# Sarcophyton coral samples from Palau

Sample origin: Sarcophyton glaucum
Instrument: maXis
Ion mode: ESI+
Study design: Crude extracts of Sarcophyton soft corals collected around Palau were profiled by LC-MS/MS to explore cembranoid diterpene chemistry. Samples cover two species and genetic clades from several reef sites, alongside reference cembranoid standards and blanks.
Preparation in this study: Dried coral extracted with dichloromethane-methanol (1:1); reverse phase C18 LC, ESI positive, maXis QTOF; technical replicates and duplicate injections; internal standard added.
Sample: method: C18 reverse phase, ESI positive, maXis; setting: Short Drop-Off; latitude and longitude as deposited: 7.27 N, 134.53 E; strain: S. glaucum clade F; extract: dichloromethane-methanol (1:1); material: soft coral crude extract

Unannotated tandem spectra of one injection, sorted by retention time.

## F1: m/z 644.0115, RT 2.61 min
243.9427 / 5, 270.9235 / 5, 311.1508 / 4, 323.1811 / 7, 325.1640 / 7, 325.2016 / 100, 326.2075 / 16, 327.1594 / 5, 327.2177 / 80, 328.2198 / 11, 339.1822 / 42, 340.1858 / 18, 341.1642 / 6, 341.1989 / 35, 342.1990 / 7, 343.1766 / 5, 343.2141 / 10, 357.1733 / 4, 399.2090 / 4, 539.9980 / 6, 602.0206 / 10, 644.0127 / 24.

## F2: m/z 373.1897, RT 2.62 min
93.0382 / 7, 95.0532 / 8, 100.9396 / 10, 105.0397 / 6, 133.0743 / 9, 145.0764 / 12, 199.0051 / 9, 211.1293 / 6, 253.0993 / 6, 271.9229 / 7, 280.9616 / 6, 311.9341 / 6, 327.1844 / 6, 329.1644 / 6, 331.9423 / 9, 332.9278 / 6, 353.1626 / 18, 354.1648 / 8, 355.1768 / 13, 355.9393 / 7, 371.1724 / 100, 373.1868 / 68.

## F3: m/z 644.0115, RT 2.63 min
189.1443 / 5, 203.1571 / 7, 313.1617 / 5, 323.1856 / 7, 325.2018 / 100, 326.2060 / 32, 327.2159 / 50, 328.1778 / 7, 328.2217 / 16, 329.2352 / 6, 339.1833 / 33, 340.1886 / 13, 341.1597 / 6, 341.1996 / 53, 343.2174 / 8, 345.2314 / 9, 359.2102 / 7, 399.2050 / 7, 447.9101 / 6, 582.0145 / 6, 602.0269 / 20, 644.0079 / 35.

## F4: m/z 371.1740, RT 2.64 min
100.9382 / 3, 109.0699 / 3, 111.0511 / 4, 123.0904 / 3, 149.0712 / 5, 161.0691 / 3, 171.0938 / 3, 209.1188 / 3, 229.9071 / 5, 247.9159 / 5, 271.9148 / 7, 288.9224 / 3, 309.1697 / 7, 313.1337 / 3, 313.9334 / 3, 327.1769 / 12, 353.1623 / 33, 354.1656 / 11, 355.1715 / 7, 369.1572 / 3, 371.1737 / 100.

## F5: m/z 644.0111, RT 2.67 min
323.1873 / 9, 325.2035 / 100, 326.2082 / 21, 327.2173 / 90, 328.1865 / 6, 328.2244 / 15, 329.2248 / 7, 339.1841 / 68, 340.1853 / 13, 341.1988 / 41, 342.2002 / 13, 343.2093 / 11, 345.2260 / 19, 355.1794 / 8, 359.1667 / 9, 362.2302 / 6, 373.1629 / 6, 488.8026 / 6, 491.1013 / 6, 602.0195 / 39, 603.0289 / 9, 644.0118 / 63.

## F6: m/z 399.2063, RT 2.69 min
115.9302 / 3, 121.0728 / 2, 133.9438 / 1, 137.0722 / 1, 147.0483 / 1, 147.0910 / 1, 148.0953 / 1, 148.9915 / 1, 149.0726 / 1, 163.0139 / 1, 175.0907 / 1, 185.0345 / 1, 243.1182 / 1, 254.9110 / 1, 303.1443 / 1, 339.1394 / 1, 339.1814 / 14, 340.1866 / 1, 341.1964 / 2, 357.1914 / 2, 397.1973 / 2, 399.2067 / 100.

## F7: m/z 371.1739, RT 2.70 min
100.9396 / 10, 120.9472 / 7, 121.0368 / 9, 147.0531 / 8, 147.0951 / 7, 175.0894 / 8, 219.0778 / 16, 247.9165 / 11, 250.9254 / 8, 288.9761 / 15, 297.9786 / 12, 313.9392 / 7, 327.1851 / 12, 329.2023 / 8, 353.1578 / 14, 353.9525 / 7, 355.1791 / 36, 355.9466 / 11, 369.1898 / 21, 369.3201 / 7, 371.1734 / 100.

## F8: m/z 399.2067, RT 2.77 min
115.9299 / 5, 116.9423 / 3, 121.0332 / 3, 130.9714 / 2, 131.0575 / 3, 133.9447 / 5, 143.0573 / 3, 145.0756 / 2, 147.0894 / 3, 161.0032 / 2, 187.0874 / 3, 211.0917 / 2, 213.1455 / 3, 290.9135 / 2, 339.1839 / 8, 340.1823 / 5, 341.2035 / 4, 355.1716 / 4, 357.1913 / 3, 371.1955 / 2, 393.9671 / 3, 399.2058 / 100.

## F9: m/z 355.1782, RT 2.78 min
95.0512 / 4, 105.0389 / 3, 131.0552 / 7, 133.0728 / 5, 143.0565 / 5, 144.0539 / 4, 147.0928 / 3, 155.0618 / 3, 157.0751 / 7, 165.0244 / 3, 169.0804 / 4, 171.0950 / 4, 172.9981 / 3, 173.1100 / 5, 216.1016 / 3, 273.1026 / 4, 337.1690 / 20, 338.1679 / 5, 339.1663 / 3, 353.1711 / 4, 353.1998 / 5, 355.1776 / 100.

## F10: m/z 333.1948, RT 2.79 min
79.0193 / 8, 91.0212 / 7, 93.0373 / 9, 105.0390 / 18, 107.0549 / 14, 119.0561 / 16, 121.0366 / 10, 121.0716 / 8, 123.0517 / 28, 131.0564 / 8, 133.0735 / 10, 135.0532 / 100, 136.0584 / 13, 137.0702 / 8, 143.0578 / 8, 145.0746 / 7, 147.0912 / 25, 149.0707 / 22, 159.0930 / 15, 161.0723 / 9, 171.0928 / 9, 333.1958 / 45.

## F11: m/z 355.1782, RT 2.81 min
91.0192 / 5, 123.0856 / 4, 131.0578 / 4, 143.0597 / 6, 145.0735 / 7, 153.0322 / 4, 168.0728 / 4, 169.0793 / 4, 189.0677 / 4, 238.8670 / 5, 293.1382 / 5, 338.1698 / 7, 339.1817 / 14, 340.1863 / 4, 353.1950 / 10, 355.1772 / 100.

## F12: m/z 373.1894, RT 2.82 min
81.0338 / 3, 100.9376 / 3, 105.0389 / 4, 117.0395 / 2, 119.0567 / 5, 121.0362 / 2, 131.0590 / 4, 133.0377 / 3, 133.0739 / 3, 145.0723 / 3, 147.0527 / 5, 157.0775 / 4, 175.0896 / 4, 187.0895 / 4, 247.9183 / 3, 311.1838 / 3, 313.1305 / 5, 339.1810 / 3, 355.1749 / 28, 356.1777 / 4, 371.1740 / 8, 373.1888 / 100.

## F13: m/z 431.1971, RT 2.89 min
109.0704 / 7, 137.0391 / 5, 159.0916 / 4, 162.8894 / 4, 201.0619 / 6, 227.0412 / 5, 253.0598 / 5, 255.0433 / 4, 261.0943 / 100, 262.0965 / 10, 269.0457 / 4, 331.1458 / 5, 340.1486 / 4, 353.1658 / 5, 355.1787 / 7, 369.1560 / 11, 371.1838 / 11, 373.1899 / 6, 399.1719 / 13, 428.2094 / 7, 429.1767 / 12, 431.1960 / 5.

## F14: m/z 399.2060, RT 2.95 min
115.9298 / 11, 121.0729 / 2, 133.9422 / 6, 145.0742 / 5, 155.0596 / 2, 179.0729 / 2, 188.1342 / 3, 194.9139 / 2, 219.0672 / 2, 229.0516 / 2, 337.1712 / 3, 339.1844 / 28, 340.1852 / 5, 341.2008 / 6, 343.2104 / 2, 355.1440 / 2, 356.1793 / 3, 357.1973 / 2, 358.1938 / 2, 371.1741 / 3, 397.1910 / 4, 399.2047 / 100.

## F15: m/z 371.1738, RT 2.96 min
93.0372 / 59, 143.0598 / 48, 145.0757 / 49, 147.0561 / 48, 187.0917 / 47, 197.1122 / 52, 204.0542 / 47, 225.1458 / 56, 229.9012 / 77, 243.9260 / 51, 247.9140 / 64, 254.9104 / 57, 259.1150 / 86, 269.9168 / 49, 295.1172 / 50, 297.9778 / 60, 329.1612 / 50, 339.1496 / 100, 339.1778 / 69, 340.1838 / 47, 355.1744 / 63, 369.1908 / 91.

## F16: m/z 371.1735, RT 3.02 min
93.0372 / 5, 100.9391 / 4, 120.9472 / 4, 133.0721 / 5, 145.0784 / 5, 161.0682 / 5, 183.0895 / 5, 187.0883 / 6, 215.0841 / 4, 229.9021 / 6, 247.9191 / 10, 271.9088 / 5, 285.9342 / 4, 313.9283 / 5, 315.1448 / 5, 327.1414 / 8, 353.1591 / 10, 353.9529 / 7, 355.1781 / 6, 369.1581 / 9, 369.1925 / 7, 371.1742 / 100.

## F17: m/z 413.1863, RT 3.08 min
321.1673 / 3, 353.1620 / 93, 354.1662 / 24, 355.1738 / 7, 381.1891 / 4, 395.1795 / 3, 413.1867 / 100.

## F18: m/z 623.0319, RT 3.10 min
125.9631 / 4, 269.9218 / 4, 289.9286 / 7, 331.9416 / 8, 351.9515 / 8, 353.9478 / 4, 393.9623 / 19, 395.9588 / 4, 413.9693 / 13, 415.9664 / 11, 455.9817 / 14, 457.9782 / 6, 475.9890 / 19, 477.9846 / 35, 478.9830 / 4, 540.0031 / 91, 541.0063 / 10, 558.0149 / 30, 623.0322 / 100.

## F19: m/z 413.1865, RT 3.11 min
95.0534 / 5, 109.0332 / 5, 145.0753 / 7, 159.0562 / 5, 161.0691 / 6, 171.0904 / 7, 187.0500 / 6, 193.0343 / 5, 203.1225 / 6, 243.1158 / 5, 309.1617 / 7, 310.9050 / 5, 353.1616 / 100, 354.1642 / 15, 355.1752 / 19, 356.1852 / 9, 371.1720 / 30, 372.1714 / 6, 373.1897 / 7, 389.1761 / 5, 413.1846 / 94.

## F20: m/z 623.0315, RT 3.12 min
269.9218 / 4, 289.9290 / 7, 290.9134 / 4, 331.9431 / 12, 333.9393 / 4, 351.9500 / 9, 353.9455 / 5, 391.9668 / 4, 393.9628 / 22, 413.9698 / 13, 415.9662 / 13, 455.9831 / 16, 457.9769 / 6, 475.9891 / 20, 477.9842 / 33, 478.9838 / 4, 540.0034 / 90, 541.0082 / 9, 558.0156 / 28, 623.0316 / 100.

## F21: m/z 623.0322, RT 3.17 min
289.9293 / 5, 331.9427 / 8, 351.9512 / 6, 393.9621 / 15, 413.9692 / 10, 415.9665 / 11, 455.9816 / 15, 457.9778 / 5, 475.9894 / 18, 477.9842 / 28, 540.0031 / 77, 541.0051 / 8, 558.0150 / 24, 623.0319 / 100.

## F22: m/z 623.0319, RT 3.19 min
289.9296 / 5, 331.9427 / 8, 351.9509 / 6, 353.9461 / 4, 393.9623 / 16, 413.9695 / 11, 415.9665 / 9, 455.9823 / 15, 457.9763 / 5, 475.9893 / 16, 477.9840 / 29, 478.9816 / 4, 540.0033 / 88, 541.0059 / 9, 558.0148 / 28, 623.0319 / 100.

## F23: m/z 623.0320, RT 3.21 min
289.9291 / 4, 331.9426 / 6, 351.9501 / 6, 393.9628 / 15, 413.9686 / 9, 415.9668 / 11, 455.9813 / 17, 457.9796 / 4, 475.9885 / 17, 477.9851 / 29, 540.0039 / 80, 541.0070 / 8, 558.0140 / 23, 623.0319 / 100.

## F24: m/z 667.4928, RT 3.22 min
341.1987 / 5, 342.2012 / 6, 343.2143 / 23, 345.2295 / 100, 346.2323 / 21, 622.0292 / 4.

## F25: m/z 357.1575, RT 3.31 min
105.0392 / 4, 131.0586 / 3, 145.0732 / 4, 155.0601 / 3, 157.0760 / 6, 159.0917 / 4, 183.0933 / 4, 195.0975 / 3, 197.1127 / 6, 209.1143 / 3, 251.1620 / 5, 257.1382 / 5, 297.1335 / 100, 298.1360 / 20, 355.1790 / 11, 357.1575 / 91.

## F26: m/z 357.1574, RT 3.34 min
93.0376 / 4, 105.0377 / 4, 107.0542 / 5, 131.0595 / 6, 133.0750 / 6, 143.0606 / 5, 145.0753 / 9, 157.0768 / 5, 159.0923 / 7, 169.0796 / 4, 171.0928 / 7, 181.0790 / 4, 195.0973 / 6, 197.1129 / 7, 225.1441 / 4, 257.1389 / 9, 297.1321 / 100, 298.1349 / 17, 299.1886 / 4, 315.1462 / 7, 355.1765 / 26, 357.1570 / 87.

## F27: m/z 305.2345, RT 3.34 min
79.0190 / 28, 81.0355 / 51, 93.0371 / 48, 95.0529 / 92, 105.0388 / 63, 107.0547 / 80, 109.0710 / 35, 119.0561 / 79, 121.0725 / 73, 123.0877 / 44, 131.0569 / 42, 133.0736 / 84, 135.0896 / 75, 143.0592 / 32, 145.0740 / 65, 147.0908 / 100, 149.1066 / 38, 157.0761 / 33, 159.0925 / 54, 161.1081 / 47, 171.0928 / 39, 173.1105 / 36.

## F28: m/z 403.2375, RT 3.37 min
107.0541 / 9, 119.0571 / 5, 134.0768 / 5, 137.0679 / 4, 145.0725 / 8, 157.0762 / 5, 171.0946 / 4, 197.1092 / 5, 295.1614 / 6, 339.1537 / 4, 341.1977 / 12, 342.2046 / 5, 343.2131 / 67, 344.2197 / 10, 345.1925 / 15, 345.2292 / 21, 346.2346 / 6, 361.1925 / 19, 371.1816 / 7, 400.2085 / 7, 401.2208 / 61, 403.2369 / 100.

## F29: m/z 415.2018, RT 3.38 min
131.0591 / 3, 151.0859 / 3, 251.1562 / 4, 337.1682 / 3, 343.1803 / 3, 345.2292 / 6, 346.2324 / 4, 353.1598 / 16, 355.1779 / 100, 356.1837 / 19, 357.1932 / 6, 413.1872 / 26, 415.2021 / 40.

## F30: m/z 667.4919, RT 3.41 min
331.1401 / 3, 341.1984 / 6, 342.2021 / 4, 343.2148 / 21, 344.2180 / 6, 345.2293 / 100, 346.2329 / 22, 347.2405 / 5, 622.0351 / 4.
